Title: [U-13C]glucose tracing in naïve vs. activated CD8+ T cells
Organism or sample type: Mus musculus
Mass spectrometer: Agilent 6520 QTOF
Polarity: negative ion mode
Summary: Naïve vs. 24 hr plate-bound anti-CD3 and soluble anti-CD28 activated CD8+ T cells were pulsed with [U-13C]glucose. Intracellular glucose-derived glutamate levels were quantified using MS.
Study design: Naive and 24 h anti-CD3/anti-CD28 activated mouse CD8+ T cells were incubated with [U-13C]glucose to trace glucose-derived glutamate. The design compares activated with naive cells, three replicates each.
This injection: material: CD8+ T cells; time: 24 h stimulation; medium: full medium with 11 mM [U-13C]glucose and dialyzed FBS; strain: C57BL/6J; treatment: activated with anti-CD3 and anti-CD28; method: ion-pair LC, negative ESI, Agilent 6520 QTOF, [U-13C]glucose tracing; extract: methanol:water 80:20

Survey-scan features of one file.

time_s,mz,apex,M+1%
87,248.976,3.6e3,-
87,437.019,1.8e3,-
87,342.271,1.7e3,-
87,389.013,1.4e3,-
87,431.013,1.4e3,-
87,427.016,1.2e3,-
88,346.182,4.2e3,24
88,180.981,1.2e3,-
91,185.083,2.3e3,-
91,431.010,1.3e3,-
91,537.019,1.2e3,-
92,338.105,2.0e3,-
92,447.021,1.2e3,-
92,289.010,1.2e3,-
92,313.244,1.5e3,-
92,407.261,1.9e3,-
92,419.016,1.7e3,20
93,473.015,1.3e3,-
93,551.027,1.3e3,-
93,399.010,1.2e3,-
93,248.974,4.3e3,-
93,401.013,1.7e3,-
93,403.010,1.5e3,-
93,381.005,1.4e3,-
93,136.863,2.6e3,-
93,277.003,1.7e3,-
93,371.008,1.7e3,-
93,269.000,1.6e3,-
93,395.011,1.5e3,-
93,539.019,1.3e3,-
93,521.016,1.3e3,-
93,495.019,1.2e3,-
94,236.994,1.3e3,-
94,497.024,1.2e3,-
94,144.993,1.6e3,-
94,461.017,1.3e3,-
94,301.004,1.9e3,-
94,489.018,1.7e3,-
94,313.001,1.6e3,-
94,445.014,1.4e3,-
94,317.006,1.4e3,-
94,459.015,1.3e3,-
94,251.000,1.3e3,-
94,403.014,1.6e3,-
94,305.009,1.6e3,-
94,363.006,1.5e3,-
94,295.005,1.4e3,-
94,493.017,1.4e3,-
95,393.009,2.4e3,-
95,415.018,1.7e3,-
95,569.025,1.3e3,-
95,395.006,1.9e3,-
95,433.016,1.7e3,23
95,274.998,1.4e3,-
95,521.023,1.3e3,-
95,459.020,1.3e3,-
95,413.012,1.7e3,-
95,533.026,1.5e3,-
95,277.148,4.0e3,21
95,319.003,2.0e3,-
95,409.012,1.5e3,-
95,295.000,1.5e3,-
96,287.001,1.7e3,-
96,449.017,1.6e3,-
96,345.006,1.6e3,-
96,563.020,1.2e3,-
96,280.999,1.4e3,-
96,223.011,1.2e3,-
96,177.001,1.6e3,-
96,527.023,1.2e3,-
96,252.995,1.2e3,-
96,253.146,3.0e3,20
96,247.002,1.8e3,-
96,427.012,1.6e3,-
96,517.023,1.4e3,-
96,303.006,1.3e3,-
97,425.010,1.7e3,-
97,347.002,1.6e3,-
97,529.027,1.3e3,-
97,239.000,1.3e3,-
97,507.014,1.2e3,-
97,535.020,1.2e3,-
97,369.008,2.0e3,-
97,469.021,2.0e3,-
97,467.017,1.8e3,-
97,519.023,1.7e3,-
97,515.024,1.6e3,-
97,475.016,1.6e3,-
97,447.019,1.6e3,-
97,513.022,1.6e3,-
97,311.003,1.5e3,-
97,477.019,1.5e3,-
97,463.018,1.4e3,-
97,507.017,1.4e3,-
97,565.030,1.4e3,-
97,571.021,1.2e3,-
97,423.009,2.8e3,-
97,471.016,2.0e3,-
97,457.015,1.9e3,-
97,328.999,1.9e3,-
